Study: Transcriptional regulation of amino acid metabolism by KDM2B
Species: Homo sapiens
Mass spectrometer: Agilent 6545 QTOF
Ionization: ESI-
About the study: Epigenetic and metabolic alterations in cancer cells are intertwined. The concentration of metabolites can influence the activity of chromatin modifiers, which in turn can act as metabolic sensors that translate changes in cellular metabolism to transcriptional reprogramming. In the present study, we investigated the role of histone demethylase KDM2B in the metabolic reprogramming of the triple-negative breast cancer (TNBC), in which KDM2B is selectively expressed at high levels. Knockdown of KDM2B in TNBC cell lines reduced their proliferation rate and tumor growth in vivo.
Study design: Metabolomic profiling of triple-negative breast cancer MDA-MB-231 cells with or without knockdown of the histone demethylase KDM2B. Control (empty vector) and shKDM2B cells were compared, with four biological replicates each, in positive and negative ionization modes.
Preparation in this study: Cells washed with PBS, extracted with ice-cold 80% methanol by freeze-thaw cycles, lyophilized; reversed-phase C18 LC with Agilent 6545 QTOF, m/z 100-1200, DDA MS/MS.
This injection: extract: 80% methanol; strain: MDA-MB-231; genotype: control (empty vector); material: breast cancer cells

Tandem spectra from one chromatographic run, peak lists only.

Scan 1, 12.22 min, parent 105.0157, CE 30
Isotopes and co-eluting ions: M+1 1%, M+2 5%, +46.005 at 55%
strong (>30%): 71.6208 64.0525 84.7087

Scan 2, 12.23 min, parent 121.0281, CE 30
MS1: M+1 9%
strong (>30%): 121.0284
weak (<5%): 72.0296 69.0396

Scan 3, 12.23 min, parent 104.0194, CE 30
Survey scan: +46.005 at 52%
strong (>30%): 72.2411 55.0552 93.9610

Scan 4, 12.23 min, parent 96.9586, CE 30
strong (>30%): 96.9586 78.9576
weak (<5%): 79.9559

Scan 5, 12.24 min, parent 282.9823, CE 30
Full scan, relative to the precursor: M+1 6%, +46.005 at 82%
strong (>30%): 112.9839 68.9944 242.9861
medium (5-30%): 222.9801 214.9913 216.9874 262.9955 194.9867 198.9989 118.9909 234.9996 219.0059 203.0127
weak (<5%): 254.9872

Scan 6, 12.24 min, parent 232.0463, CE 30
strong (>30%): 232.0448
medium (5-30%): 115.9198 99.9247 144.9216 102.0039 187.8713 87.0046
weak (<5%): 190.9920 210.9969 116.9277 192.9904 186.9320 204.9886 212.9965 204.8829 185.8747 143.9498 86.0087 146.0815 187.0412 166.9901 101.0202 218.9229 107.0174 182.9860 222.1347 59.9467 68.9944 175.9414 191.9949

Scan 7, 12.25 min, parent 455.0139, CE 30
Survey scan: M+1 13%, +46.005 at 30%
strong (>30%): 290.9873 310.9927 331.0010
medium (5-30%): 112.9840 260.9964 282.9967 56.0623

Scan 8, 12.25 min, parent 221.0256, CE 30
strong (>30%): 175.0195 103.9185 115.9197 154.9917
medium (5-30%): 174.0226 118.8985 89.0040 134.8930 87.9240 99.9246 131.0125 185.8750 177.9124 176.9038 132.9585 180.9904 200.9948 175.9392 192.9879 92.9941 71.0488 208.8935 116.9265 191.0146 178.1219 104.9263 113.0011 147.9259 184.8765 157.0063 182.9508 69.0331
weak (<5%): 169.0079 190.0194 170.0464 172.9994

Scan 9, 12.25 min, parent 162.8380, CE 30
strong (>30%): 162.8384 118.9910
medium (5-30%): 142.9912
weak (<5%): 92.9941 116.9433 131.0126

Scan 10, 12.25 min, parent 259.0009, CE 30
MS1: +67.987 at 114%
strong (>30%): 146.9377 129.0202 130.0155 230.9855 192.9879 102.9475 216.0393
medium (5-30%): 174.9978 238.9930 154.9917 128.0238 217.0333 242.0361 198.9989 218.9875 142.9914 195.0048 190.9269 199.1321 215.0516 210.9969 92.9941
weak (<5%): 241.0385 131.0126

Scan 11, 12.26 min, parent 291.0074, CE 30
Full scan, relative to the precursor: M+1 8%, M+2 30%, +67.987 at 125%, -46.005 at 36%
strong (>30%): 186.9975 204.9887 207.0051 270.9781 131.0125 145.0289
medium (5-30%): 250.9949 130.0156 230.9889 144.0318 210.9998 245.0237 244.0263 242.9883 222.9977 192.9904 247.0590 108.9890 218.0316 166.9922 154.9919 227.0119 200.9651 78.9576 182.9884 124.1252 102.0626 246.0272 66.9733 54.0290

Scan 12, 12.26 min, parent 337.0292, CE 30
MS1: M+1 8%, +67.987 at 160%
strong (>30%): 146.9378 276.9879 256.9819 232.9836 213.0141 296.9969 248.9983 316.9826
medium (5-30%): 102.9475 193.0082 252.9907 198.9803 204.9886 228.9907 236.9975 210.9998 302.9895 172.9994 153.8688 216.9910 160.9840 268.9818 209.0024 190.9270

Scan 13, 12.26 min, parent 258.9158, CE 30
strong (>30%): 146.9376 129.0201 130.0155 230.9856 192.9877 174.9977 102.9474
medium (5-30%): 216.0393 238.9929 217.0331 128.0238 154.9919 242.0362 218.9875 198.9989 190.9269 142.9914 195.0048 215.0516 199.1321 241.0385
weak (<5%): 92.9941 131.0126

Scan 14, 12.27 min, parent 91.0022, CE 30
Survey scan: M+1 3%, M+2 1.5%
strong (>30%): 70.0045
medium (5-30%): 54.3898

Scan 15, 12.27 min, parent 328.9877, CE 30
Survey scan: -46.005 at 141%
strong (>30%): 112.9839 288.9902
medium (5-30%): 69.9565 268.9826 68.9945 308.9952 242.9883 312.0417 248.9967 192.9904 280.9846 286.0420 270.9846 138.9065 204.9914 92.9941 144.9908 240.9888 289.9966 121.9097
weak (<5%): 176.9976

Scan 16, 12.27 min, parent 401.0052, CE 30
strong (>30%): 276.9891 256.9831 296.9966 237.0146 70.0684 248.9967 121.0284 383.0384
medium (5-30%): 313.0742 340.9824 360.9931 231.0056 228.9907 320.9921 382.0378 317.0040 204.9886 356.9164 380.9917 210.9998 225.0554 280.9801 292.9846 314.9903 384.0358 200.9975 260.9964 99.8820 364.7694 88.9837

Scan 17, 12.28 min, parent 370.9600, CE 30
strong (>30%): 132.9569
medium (5-30%): 82.9592 266.9838 370.9553 290.9850
weak (<5%): 68.9944

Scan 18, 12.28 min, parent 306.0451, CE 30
strong (>30%): 175.0197 174.0227 266.9841 288.0344
medium (5-30%): 289.0294 287.0400 262.0392 244.9837 247.0004 131.0127 216.9882 264.9880 173.0273 130.0155 244.0270 226.9924 263.0359 284.9941 220.9836 198.9989
weak (<5%): 243.0314 245.9869

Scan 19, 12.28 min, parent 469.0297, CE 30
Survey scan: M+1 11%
strong (>30%): 305.0002 284.9941 325.0064 278.9893
medium (5-30%): 344.9767 316.9826 264.9890 409.7268 127.0008

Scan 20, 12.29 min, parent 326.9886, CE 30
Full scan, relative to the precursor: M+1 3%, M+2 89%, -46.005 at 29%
strong (>30%): 242.9847
medium (5-30%): 266.9859 306.9804 326.9878 286.9898 262.9914 136.9081
weak (<5%): 146.9377

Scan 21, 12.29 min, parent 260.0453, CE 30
strong (>30%): 130.0156 129.0201 131.0126
medium (5-30%): 217.0332 243.0311 218.0312 260.0468 216.0391 242.0353 128.0237 192.9873 230.9861
weak (<5%): 240.9888

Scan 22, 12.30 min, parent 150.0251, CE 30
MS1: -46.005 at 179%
strong (>30%): 105.0160 104.0198
medium (5-30%): 131.0126 92.9269 130.0156
weak (<5%): 122.9504 90.9323

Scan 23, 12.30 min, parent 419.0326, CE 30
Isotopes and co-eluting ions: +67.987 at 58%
strong (>30%): 255.0064 275.0117 294.9828 314.9849 266.9846
medium (5-30%): 327.1169 228.9874 234.9996 248.9967 298.9925 256.0098 292.9846 334.9949 319.0049 264.9890 278.9893 244.9837 135.9724 153.0879 198.9989 73.0990 197.2479 102.0958

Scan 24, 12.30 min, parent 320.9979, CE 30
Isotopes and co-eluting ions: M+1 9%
strong (>30%): 174.9561 261.0005 236.9941 216.9880 232.9827 321.0016 240.9893 280.9846 146.9599 300.9827 252.9907
medium (5-30%): 170.9862 168.9913 174.0226 214.9918 303.0445 302.0512 189.0368 254.9872 99.9246 204.9886 221.0023 131.0126 188.0399 164.9961 257.0034 182.9860 94.9932 128.9966 288.0346 166.9922 249.0600 289.0294 199.0841 104.9151 200.1810

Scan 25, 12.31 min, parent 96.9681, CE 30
strong (>30%): 78.9576
medium (5-30%): 79.9559

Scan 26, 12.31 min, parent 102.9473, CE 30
strong (>30%): 87.9240 64.9750 52.5713 63.4251 68.5422

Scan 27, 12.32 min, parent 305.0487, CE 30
strong (>30%): 174.0226 287.0402 175.0196 288.0343 244.9829 264.9879 173.0275
medium (5-30%): 216.9879 284.9951 262.0385 220.9831 130.0156 261.0394 286.0413 244.0271 243.0314 131.0126 224.9977 178.9909 201.0137 181.0066
weak (<5%): 214.9918

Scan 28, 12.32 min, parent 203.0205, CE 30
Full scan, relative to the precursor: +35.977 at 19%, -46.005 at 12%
strong (>30%): 158.0113 157.0138
medium (5-30%): 130.0156 129.0202
weak (<5%): 182.9860 159.9542

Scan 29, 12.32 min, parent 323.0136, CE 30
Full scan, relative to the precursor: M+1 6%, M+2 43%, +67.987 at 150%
strong (>30%): 282.9763 219.0060 216.9878 198.9992 192.9880 302.9857 254.9861 262.9935
medium (5-30%): 242.9870 92.9941 146.9377 236.9940 239.0105 178.9909 214.9948 256.9839 174.9978 154.9919 258.9804 112.9840 78.9576 96.9677 222.9819 294.9828 130.9913 234.8800 234.9996 142.9914 106.9271

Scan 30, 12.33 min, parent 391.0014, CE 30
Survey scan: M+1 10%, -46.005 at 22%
strong (>30%): 266.9843 286.9933
medium (5-30%): 216.9910 307.0008 267.9887 290.9875
